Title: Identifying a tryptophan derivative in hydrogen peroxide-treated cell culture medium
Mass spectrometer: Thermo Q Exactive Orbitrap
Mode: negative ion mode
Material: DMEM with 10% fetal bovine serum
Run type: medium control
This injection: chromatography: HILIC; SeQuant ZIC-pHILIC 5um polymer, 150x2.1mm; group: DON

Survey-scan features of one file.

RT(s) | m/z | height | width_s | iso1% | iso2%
78 | 250.084 | 5.8e4 | 64 | - | -
78 | 125.054 | 5.8e4 | 95 | - | -
78 | 111.038 | 5.7e4 | 70 | - | -
78 | 83.043 | 5.2e4 | 69 | - | -
78 | 120.032 | 3.7e4 | 30 | - | -
78 | 118.004 | 3.6e4 | 70 | - | -
78 | 188.065 | 3.4e4 | 58 | - | -
78 | 163.098 | 3.3e4 | 11 | - | -
78 | 108.027 | 3.2e4 | 15 | - | -
78 | 132.032 | 2.8e4 | 11 | - | -
78 | 125.898 | 2.6e4 | 46 | - | -
79 | 203.057 | 6.1e4 | 42 | - | -
79 | 146.048 | 4.8e4 | 71 | - | -
79 | 273.111 | 3.9e4 | 91 | - | -
79 | 189.041 | 3.8e4 | 93 | - | -
79 | 192.052 | 3.5e4 | 52 | - | -
79 | 186.086 | 3.1e4 | 131 | - | -
79 | 175.073 | 2.8e4 | 15 | - | -
79 | 154.941 | 2.8e4 | 38 | - | -
81 | 217.084 | 1.1e5 | 89 | - | -
81 | 220.083 | 7.9e4 | 75 | - | -
81 | 228.100 | 6.0e4 | 43 | - | -
81 | 83.038 | 5.6e4 | 16 | - | -
82 | 89.013 | 1.7e5 | 46 | - | -
82 | 146.046 | 1.6e5 | 72 | - | -
82 | 218.104 | 1.5e5 | 135 | - | -
82 | 142.040 | 1.5e5 | 75 | - | -
82 | 193.072 | 1.5e5 | 97 | - | -
82 | 170.046 | 1.4e5 | 72 | - | -
82 | 223.073 | 1.4e5 | 77 | - | -
82 | 205.072 | 1.4e5 | 91 | - | -
82 | 139.061 | 1.3e5 | 97 | - | -
82 | 178.073 | 1.3e5 | 86 | - | -
82 | 242.104 | 1.2e5 | 73 | - | -
82 | 251.105 | 1.1e5 | 86 | - | -
82 | 187.098 | 1.1e5 | 71 | - | -
82 | 180.077 | 1.1e5 | 76 | - | -
82 | 269.116 | 1.1e5 | 40 | - | -
82 | 95.060 | 1.1e5 | 91 | - | -
82 | 257.115 | 1.0e5 | 73 | - | -
82 | 197.083 | 9.6e4 | 73 | - | -
82 | 137.071 | 9.6e4 | 75 | - | -
82 | 232.084 | 9.5e4 | 73 | - | -
82 | 207.088 | 9.5e4 | 90 | - | -
82 | 179.093 | 9.3e4 | 61 | - | -
82 | 141.066 | 9.1e4 | 147 | - | -
82 | 206.068 | 8.8e4 | 85 | - | -
82 | 219.088 | 8.7e4 | 42 | - | -
82 | 238.084 | 7.7e4 | 70 | - | -
82 | 185.046 | 7.7e4 | 61 | - | -
82 | 170.072 | 7.6e4 | 47 | - | -
82 | 278.116 | 7.2e4 | 41 | - | -
82 | 217.092 | 6.9e4 | 16 | - | -
82 | 199.098 | 6.8e4 | 40 | - | -
82 | 245.115 | 6.7e4 | 46 | - | -
82 | 241.120 | 6.5e4 | 46 | - | -
82 | 185.057 | 6.3e4 | 67 | - | -
82 | 203.068 | 5.8e4 | 43 | - | -
82 | 83.010 | 5.6e4 | 14 | - | -
82 | 110.071 | 5.5e4 | 94 | - | -
82 | 294.111 | 5.2e4 | 23 | - | -
82 | 219.099 | 5.1e4 | 34 | - | -
82 | 217.109 | 5.1e4 | 79 | - | -
82 | 235.073 | 4.8e4 | 31 | - | -
82 | 258.111 | 4.8e4 | 85 | - | -
82 | 203.104 | 4.6e4 | 93 | - | -
82 | 97.003 | 4.6e4 | 31 | - | -
82 | 185.070 | 4.6e4 | 75 | - | -
82 | 183.052 | 4.4e4 | 83 | - | -
82 | 293.127 | 4.3e4 | 69 | - | -
82 | 305.127 | 4.2e4 | 65 | - | -
82 | 280.095 | 4.2e4 | 69 | - | -
82 | 268.132 | 3.9e4 | 22 | - | -
82 | 204.052 | 3.9e4 | 13 | - | -
82 | 178.098 | 3.8e4 | 53 | - | -
82 | 242.079 | 3.8e4 | 49 | - | -
82 | 224.069 | 3.7e4 | 80 | - | -
82 | 236.094 | 3.6e4 | 62 | - | -
82 | 103.029 | 3.5e4 | 63 | - | -
82 | 291.111 | 3.5e4 | 27 | - | -
82 | 265.095 | 3.5e4 | 12 | - | -
82 | 141.029 | 3.4e4 | 11 | - | -
82 | 292.132 | 2.9e4 | 27 | - | -
82 | 77.013 | 2.7e4 | 13 | - | -
82 | 309.122 | 2.4e4 | 30 | - | -
85 | 244.095 | 3.6e4 | 40 | - | -
85 | 233.104 | 3.3e4 | 10 | - | -
85 | 283.106 | 2.6e4 | 12 | - | -
85 | 154.086 | 2.3e4 | 18 | - | -
86 | 122.024 | 3.0e4 | 53 | - | -
87 | 182.046 | 1.3e5 | 61 | - | -
87 | 179.057 | 1.3e5 | 88 | - | -
87 | 199.062 | 1.2e5 | 40 | - | -
87 | 213.078 | 1.2e5 | 18 | - | -
87 | 158.035 | 1.2e5 | 18 | - | -
87 | 115.029 | 1.2e5 | 22 | - | -
87 | 226.073 | 1.1e5 | 20 | - | -
87 | 147.055 | 1.0e5 | 58 | - | -
87 | 172.051 | 9.0e4 | 15 | - | -
87 | 267.100 | 8.8e4 | 72 | - | -
87 | 181.051 | 8.5e4 | 11 | - | -
87 | 173.057 | 7.9e4 | 40 | - | -
87 | 188.082 | 7.7e4 | 40 | - | -
87 | 212.057 | 7.4e4 | 16 | - | -
87 | 176.046 | 7.2e4 | 44 | - | -
87 | 246.099 | 7.1e4 | 23 | - | -
87 | 222.078 | 6.9e4 | 39 | - | -
87 | 195.067 | 6.6e4 | 40 | - | -
87 | 249.089 | 6.5e4 | 46 | - | -
87 | 186.067 | 6.4e4 | 36 | - | -
87 | 192.077 | 6.2e4 | 64 | - | -
87 | 173.065 | 5.5e4 | 77 | - | -
87 | 208.062 | 5.3e4 | 68 | - | -
87 | 271.131 | 4.8e4 | 69 | - | -
87 | 141.020 | 4.8e4 | 77 | - | -
87 | 263.105 | 4.7e4 | 16 | - | -
87 | 281.116 | 4.6e4 | 47 | - | -
87 | 276.100 | 4.3e4 | 83 | - | -
87 | 190.061 | 4.2e4 | 132 | - | -
87 | 256.120 | 3.9e4 | 28 | - | -
87 | 156.031 | 3.9e4 | 68 | - | -
87 | 165.066 | 3.4e4 | 12 | - | -
87 | 175.081 | 3.3e4 | 37 | - | -
87 | 214.084 | 3.1e4 | 10 | - | -
87 | 271.095 | 3.1e4 | 8 | - | -
87 | 105.032 | 2.9e4 | 8 | - | -
87 | 283.131 | 2.8e4 | 38 | - | -
87 | 248.115 | 2.5e4 | 89 | - | -
87 | 132.032 | 2.4e4 | 17 | - | -
87 | 201.052 | 2.4e4 | 7 | - | -
89 | 235.953 | 2.8e4 | 8 | - | -
92 | 163.081 | 3.0e4 | 44 | - | -
93 | 217.073 | 5.3e4 | 12 | - | -
93 | 175.073 | 2.8e4 | 22 | - | -
93 | 126.055 | 2.5e4 | 71 | - | -
93 | 91.013 | 2.4e4 | 51 | - | -
93 | 131.008 | 2.0e4 | 12 | - | -
94 | 137.023 | 2.4e4 | 29 | - | -
96 | 276.932 | 3.1e4 | 15 | - | -
97 | 82.048 | 3.0e4 | 43 | - | -
97 | 185.154 | 2.7e4 | 31 | - | -
97 | 139.974 | 2.5e4 | 46 | - | -
97 | 142.050 | 2.3e4 | 11 | - | -
97 | 244.906 | 2.2e4 | 17 | - | -
97 | 160.948 | 1.9e4 | 14 | - | -
97 | 96.984 | 1.9e4 | 11 | - | -
101 | 272.019 | 2.3e4 | 67 | - | -
101 | 173.957 | 1.7e4 | 7 | - | -
104 | 107.055 | 1.3e5 | 15 | - | -
104 | 79.029 | 9.4e4 | 14 | - | -
104 | 106.099 | 9.0e4 | 10 | - | -
104 | 126.066 | 8.4e4 | 151 | - | -
104 | 84.044 | 7.7e4 | 63 | - | -
104 | 143.082 | 6.3e4 | 21 | - | -
104 | 120.057 | 5.8e4 | 22 | - | -
104 | 109.060 | 4.3e4 | 10 | - | -
104 | 205.092 | 3.1e4 | 32 | - | -
104 | 118.004 | 2.8e4 | 22 | - | -
104 | 211.081 | 2.7e4 | 14 | - | -
104 | 208.083 | 2.6e4 | 34 | - | -
104 | 85.003 | 2.4e4 | 15 | - | -
104 | 461.771 | 2.2e4 | 14 | - | -
104 | 122.048 | 2.1e4 | 23 | - | -
104 | 97.051 | 2.1e4 | 10 | - | -
106 | 116.034 | 2.3e4 | 27 | - | -
106 | 161.065 | 2.2e4 | 17 | - | -
107 | 220.936 | 3.6e4 | 57 | - | -
107 | 98.966 | 2.1e4 | 37 | - | -
107 | 113.060 | 1.9e4 | 11 | - | -
110 | 156.942 | 3.7e4 | 143 | - | -
111 | 227.201 | 3.1e4 | 45 | - | -
111 | 135.970 | 2.3e4 | 36 | - | -
111 | 254.105 | 2.1e4 | 7 | - | -
111 | 226.058 | 1.8e4 | 14 | - | -
111 | 220.178 | 1.8e4 | 12 | - | -
116 | 235.953 | 4.4e4 | 47 | - | -
118 | 146.965 | 5.0e4 | 54 | - | -
118 | 184.967 | 4.4e4 | 44 | - | -
118 | 125.899 | 4.3e4 | 33 | - | -
118 | 132.867 | 2.4e4 | 9 | - | -
118 | 107.933 | 2.0e4 | 14 | - | -
118 | 100.003 | 2.0e4 | 9 | - | -
119 | 173.957 | 2.6e4 | 38 | - | -
122 | 94.963 | 3.1e4 | 79 | - | -
122 | 258.100 | 2.6e4 | 13 | - | -
122 | 160.948 | 2.4e4 | 17 | - | -
122 | 192.052 | 2.3e4 | 13 | - | -
122 | 261.111 | 2.2e4 | 16 | - | -
123 | 109.019 | 3.5e4 | 37 | - | -
123 | 96.984 | 2.1e4 | 19 | - | -
123 | 145.015 | 1.9e4 | 9 | - | -
124 | 107.015 | 1.3e5 | 13 | - | -
124 | 83.010 | 4.2e4 | 12 | - | -
124 | 83.038 | 4.0e4 | 24 | - | -
124 | 68.024 | 2.8e4 | 30 | - | -
124 | 182.093 | 2.5e4 | 37 | - | -
124 | 239.140 | 2.4e4 | 17 | - | -
124 | 238.109 | 2.4e4 | 17 | - | -
124 | 163.081 | 2.2e4 | 32 | - | -
124 | 204.096 | 2.1e4 | 13 | - | -
124 | 154.086 | 2.0e4 | 12 | - | -
124 | 92.008 | 1.8e4 | 25 | - | -
127 | 156.031 | 2.9e4 | 45 | - | -
127 | 188.065 | 2.7e4 | 34 | - | -
127 | 141.029 | 2.6e4 | 28 | - | -
127 | 309.122 | 2.5e4 | 23 | - | -
127 | 150.077 | 2.1e4 | 34 | - | -
127 | 135.044 | 1.8e4 | 7 | - | -
128 | 154.061 | 9.6e4 | 15 | - | -
128 | 214.109 | 8.1e4 | 22 | - | -
128 | 99.055 | 5.4e4 | 125 | - | -
128 | 83.037 | 4.5e4 | 21 | - | -
128 | 195.088 | 4.4e4 | 23 | - | -
128 | 109.060 | 3.8e4 | 37 | - | -
128 | 280.095 | 3.0e4 | 36 | - | -
128 | 221.104 | 2.7e4 | 51 | - | -
128 | 204.052 | 2.7e4 | 27 | - | -
128 | 236.094 | 2.7e4 | 11 | - | -
128 | 291.111 | 2.7e4 | 30 | - | -
128 | 205.092 | 2.6e4 | 33 | - | -
128 | 158.059 | 2.5e4 | 13 | - | -
128 | 85.003 | 2.4e4 | 32 | - | -
128 | 260.115 | 2.4e4 | 5 | - | -
128 | 118.004 | 2.3e4 | 15 | - | -
128 | 100.003 | 2.3e4 | 28 | - | -
128 | 227.094 | 2.1e4 | 8 | - | -
128 | 155.045 | 1.8e4 | 30 | - | -
130 | 276.932 | 4.0e4 | 44 | - | -
130 | 206.104 | 3.9e4 | 55 | - | -
130 | 205.084 | 3.8e4 | 25 | - | -
130 | 235.073 | 3.5e4 | 22 | - | -
130 | 87.019 | 3.4e4 | 31 | - | -
130 | 293.127 | 2.8e4 | 47 | - | -
130 | 358.881 | 2.8e4 | 10 | - | -
130 | 263.105 | 2.7e4 | 51 | - | -
130 | 245.079 | 2.7e4 | 29 | - | -
130 | 283.131 | 2.7e4 | 36 | - | -
130 | 265.096 | 2.6e4 | 9 | - | -
130 | 122.043 | 2.6e4 | 17 | - | -
130 | 209.058 | 2.6e4 | 24 | - | -
130 | 194.093 | 2.5e4 | 20 | - | -
130 | 290.116 | 2.4e4 | 17 | - | -
130 | 268.132 | 2.3e4 | 19 | - | -
130 | 231.088 | 2.3e4 | 8 | - | -
130 | 166.072 | 2.2e4 | 19 | - | -
131 | 168.049 | 3.9e4 | 71 | - | -
132 | 135.970 | 2.8e4 | 13 | - | -
134 | 298.914 | 4.7e4 | 45 | - | -
135 | 206.046 | 5.2e4 | 143 | - | -
135 | 258.921 | 5.0e4 | 117 | - | -
135 | 336.899 | 4.3e4 | 34 | - | -
135 | 242.079 | 3.0e4 | 50 | - | -
135 | 153.030 | 2.2e4 | 30 | - | -
135 | 220.178 | 2.2e4 | 16 | - | -
135 | 232.924 | 2.1e4 | 34 | - | -
135 | 97.003 | 2.1e4 | 18 | - | -
135 | 106.000 | 1.9e4 | 24 | - | -
135 | 254.080 | 1.8e4 | 10 | - | -
135 | 161.065 | 1.6e4 | 16 | - | -
136 | 188.939 | 1.1e5 | 141 | - | -
136 | 122.966 | 8.6e4 | 137 | - | -
136 | 204.913 | 4.0e4 | 139 | - | -
136 | 116.958 | 3.5e4 | 150 | - | -
136 | 98.966 | 2.3e4 | 12 | - | -
136 | 182.093 | 1.9e4 | 9 | - | -
138 | 198.954 | 6.1e4 | 124 | - | -
138 | 154.946 | 4.8e4 | 141 | - | -
138 | 239.068 | 3.5e4 | 49 | - | -
138 | 74.993 | 3.0e4 | 52 | - | -
138 | 244.103 | 2.6e4 | 16 | - | -
138 | 240.074 | 2.0e4 | 18 | - | -
138 | 240.108 | 2.0e4 | 12 | - | -
138 | 271.095 | 1.9e4 | 7 | - | -
138 | 236.079 | 1.8e4 | 12 | - | -
139 | 107.055 | 1.1e5 | 26 | - | -
139 | 123.057 | 3.0e4 | 8 | - | -
139 | 77.013 | 2.2e4 | 36 | - | -
139 | 192.052 | 1.9e4 | 9 | - | -
140 | 107.015 | 1.3e5 | 18 | - | -
140 | 106.100 | 5.2e4 | 16 | - | -
140 | 120.057 | 3.9e4 | 13 | - | -
140 | 118.041 | 3.2e4 | 13 | - | -
140 | 166.073 | 1.8e4 | 9 | - | -
142 | 105.981 | 4.7e4 | 9 | - | -
142 | 134.972 | 2.8e4 | 59 | - | -
143 | 222.063 | 3.5e4 | 32 | - | -
143 | 265.121 | 3.3e4 | 17 | - | -
143 | 227.188 | 3.0e4 | 14 | - | -
143 | 139.975 | 2.8e4 | 16 | - | -
143 | 267.111 | 2.1e4 | 21 | - | -
143 | 353.545 | 2.1e4 | 15 | - | -
143 | 287.126 | 2.0e4 | 10 | - | -
143 | 175.073 | 2.0e4 | 9 | - | -
143 | 131.062 | 1.6e4 | 8 | - | -
144 | 107.055 | 1.2e5 | 10 | - | -
146 | 94.996 | 3.2e4 | 67 | - | -
147 | 83.038 | 3.9e4 | 21 | - | -
147 | 109.060 | 3.2e4 | 20 | - | -
147 | 91.045 | 2.4e4 | 5 | - | -
147 | 97.051 | 2.0e4 | 18 | - | -
148 | 242.116 | 2.3e4 | 9 | - | -
148 | 162.049 | 1.9e4 | 9 | - | -
149 | 159.050 | 2.1e4 | 13 | - | -
151 | 773.536 | 3.7e4 | 10 | - | -
151 | 170.996 | 3.1e4 | 90 | - | -
151 | 271.131 | 3.1e4 | 29 | - | -
151 | 256.120 | 2.5e4 | 14 | - | -
151 | 192.096 | 2.4e4 | 15 | - | -
151 | 258.099 | 2.3e4 | 15 | - | -
151 | 165.066 | 2.2e4 | 16 | - | -
151 | 175.081 | 2.1e4 | 18 | - | -
151 | 91.013 | 2.0e4 | 6 | - | -
151 | 172.087 | 1.9e4 | 22 | - | -
152 | 82.048 | 2.7e4 | 14 | - | -
152 | 235.170 | 2.2e4 | 35 | - | -
153 | 788.547 | 5.1e4 | 15 | 61 | -
153 | 747.521 | 3.7e4 | 9 | - | -
153 | 134.864 | 3.2e4 | 6 | - | -
153 | 94.963 | 3.0e4 | 24 | - | -
155 | 465.305 | 4.0e4 | 11 | - | -
155 | 819.521 | 3.7e4 | 11 | - | -
156 | 145.053 | 7.9e4 | 14 | - | -
156 | 254.105 | 3.3e4 | 38 | - | -
158 | 353.212 | 1.5e5 | 13 | 26 | -
158 | 239.059 | 1.5e5 | 24 | - | -
158 | 547.284 | 9.8e4 | 14 | - | -
158 | 313.079 | 8.8e4 | 12 | - | -
158 | 223.028 | 5.1e4 | 25 | - | -
158 | 749.534 | 4.7e4 | 18 | - | -
158 | 286.047 | 4.4e4 | 237 | - | -
158 | 700.530 | 3.8e4 | 13 | - | -
158 | 868.574 | 3.6e4 | 10 | - | -
158 | 751.550 | 3.5e4 | 10 | - | -
160 | 722.515 | 1.1e5 | 19 | 44 | -
160 | 311.269 | 9.4e4 | 10 | - | -
160 | 311.296 | 6.2e4 | 14 | - | -
160 | 259.111 | 5.9e4 | 14 | - | -
160 | 367.231 | 5.7e4 | 12 | - | -
160 | 794.558 | 4.9e4 | 12 | - | -
160 | 121.052 | 4.8e4 | 20 | - | -
160 | 848.604 | 4.1e4 | 8 | - | -
160 | 766.543 | 3.4e4 | 8 | - | -
161 | 327.233 | 1.1e5 | 16 | - | -
161 | 401.201 | 1.0e5 | 15 | - | -
161 | 792.543 | 7.7e4 | 23 | - | -
161 | 846.589 | 6.2e4 | 18 | - | -
161 | 870.589 | 5.3e4 | 24 | 72 | -
161 | 185.070 | 3.7e4 | 45 | - | -
161 | 818.557 | 3.6e4 | 14 | - | -
161 | 195.968 | 3.5e4 | 16 | - | -
161 | 279.347 | 2.9e4 | 12 | - | -
163 | 325.078 | 1.2e5 | 14 | - | -
163 | 183.011 | 1.2e5 | 16 | - | -
163 | 79.516 | 8.9e4 | 12 | - | -
163 | 297.060 | 7.7e4 | 11 | - | -
163 | 842.558 | 5.6e4 | 21 | - | -
163 | 750.547 | 4.8e4 | 19 | - | -
165 | 311.266 | 1.3e5 | 9 | - | -
165 | 319.192 | 1.2e5 | 15 | - | -
165 | 250.145 | 1.0e5 | 14 | - | -
165 | 359.154 | 8.4e4 | 14 | - | -
165 | 748.531 | 8.2e4 | 20 | - | -
165 | 269.249 | 8.1e4 | 18 | - | -
165 | 329.249 | 7.7e4 | 14 | - | -
165 | 806.594 | 7.4e4 | 18 | - | -
165 | 108.790 | 6.9e4 | 12 | - | -
165 | 103.393 | 6.8e4 | 12 | - | -
165 | 321.220 | 5.1e4 | 13 | - | -
165 | 76.010 | 4.6e4 | 8 | - | -
165 | 163.070 | 4.3e4 | 53 | - | -
165 | 766.525 | 3.9e4 | 11 | - | -
165 | 355.195 | 3.9e4 | 9 | - | -
165 | 168.049 | 3.8e4 | 11 | - | -
165 | 353.546 | 3.2e4 | 12 | - | -
167 | 301.217 | 1.2e5 | 21 | - | -
167 | 241.217 | 9.8e4 | 17 | - | -
167 | 301.254 | 7.6e4 | 16 | - | -
167 | 299.259 | 7.2e4 | 17 | - | -
167 | 376.217 | 7.0e4 | 9 | - | -
167 | 269.122 | 6.8e4 | 8 | - | -
167 | 388.156 | 6.2e4 | 16 | - | -
167 | 341.179 | 6.1e4 | 14 | - | -
167 | 239.067 | 5.2e4 | 9 | - | -
167 | 319.228 | 4.7e4 | 18 | - | -
167 | 91.005 | 2.7e4 | 41 | - | -
169 | 249.153 | 1.6e5 | 11 | - | -
169 | 293.212 | 1.3e5 | 15 | - | -
169 | 225.186 | 1.3e5 | 15 | - | -
169 | 291.160 | 1.0e5 | 9 | - | -
169 | 249.078 | 1.0e5 | 15 | - | -
169 | 355.168 | 7.2e4 | 16 | - | -
169 | 225.149 | 6.6e4 | 21 | - | -
169 | 449.150 | 6.6e4 | 15 | - | -
169 | 327.164 | 5.9e4 | 9 | - | -
169 | 271.192 | 5.8e4 | 13 | - | -
169 | 317.139 | 4.9e4 | 14 | - | -
169 | 305.249 | 4.8e4 | 23 | - | -
169 | 267.106 | 3.9e4 | 7 | - | -
169 | 279.160 | 3.6e4 | 11 | - | -
171 | 213.186 | 1.5e5 | 13 | - | -
